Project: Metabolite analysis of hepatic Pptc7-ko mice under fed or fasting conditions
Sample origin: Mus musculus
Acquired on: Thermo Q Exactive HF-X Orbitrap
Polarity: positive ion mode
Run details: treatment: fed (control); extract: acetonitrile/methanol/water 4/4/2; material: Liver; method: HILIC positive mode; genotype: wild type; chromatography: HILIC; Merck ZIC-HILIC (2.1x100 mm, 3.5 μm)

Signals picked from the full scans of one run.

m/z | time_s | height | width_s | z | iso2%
146.1175 | 3 | 2.6e5 | 27 | - | -
158.0964 | 5 | 4.3e5 | 27 | - | -
128.1071 | 6 | 6.2e5 | 27 | - | -
136.0482 | 7 | 5.0e5 | 27 | - | -
122.0966 | 7 | 6.0e5 | 28 | - | -
160.0968 | 9 | 3.7e5 | 27 | - | -
123.0555 | 9 | 1.1e6 | 28 | - | -
125.0711 | 9 | 6.7e5 | 26 | 1 | -
123.9409 | 13 | 2.7e6 | 28 | - | -
148.9933 | 13 | 3.0e6 | 25 | - | -
137.0651 | 13 | 5.9e5 | 27 | - | -
164.9673 | 13 | 4.8e5 | 27 | - | -
143.0815 | 15 | 3.5e5 | 26 | - | -
165.1134 | 15 | 5.3e5 | 28 | - | -
146.0188 | 16 | 2.6e6 | 28 | - | -
136.9402 | 16 | 1.0e6 | 28 | - | -
165.0509 | 18 | 5.4e5 | 28 | - | -
233.9708 | 21 | 3.7e5 | 25 | - | -
139.9146 | 22 | 2.3e6 | 29 | - | -
702.4126 | 22 | 6.6e5 | 28 | - | -
142.1226 | 22 | 5.8e5 | 28 | - | -
190.0198 | 22 | 3.7e5 | 25 | - | -
701.4092 | 24 | 1.5e6 | 28 | - | -
694.4958 | 25 | 1.0e6 | 10 | 1 | -
708.5116 | 26 | 2.2e6 | 9 | - | -
721.5067 | 26 | 1.7e6 | 10 | - | -
492.3236 | 26 | 1.0e6 | 3 | - | -
415.2112 | 26 | 2.9e6 | 9 | - | -
504.3231 | 26 | 2.2e6 | 4 | - | -
118.0865 | 26 | 1.3e6 | 28 | - | -
968.7676 | 26 | 7.0e5 | 2 | - | -
736.5432 | 26 | 4.3e5 | 2 | - | -
951.7405 | 26 | 4.0e5 | 2 | - | -
147.0764 | 26 | 3.8e5 | 27 | - | -
433.2414 | 26 | 2.7e5 | 4 | - | -
144.9821 | 27 | 3.3e6 | 29 | - | -
946.7844 | 27 | 2.7e6 | 3 | 1 | -
944.7691 | 27 | 2.2e6 | 3 | 1 | -
575.5037 | 27 | 2.2e6 | 3 | 1 | -
601.5190 | 27 | 1.9e6 | 3 | 1 | -
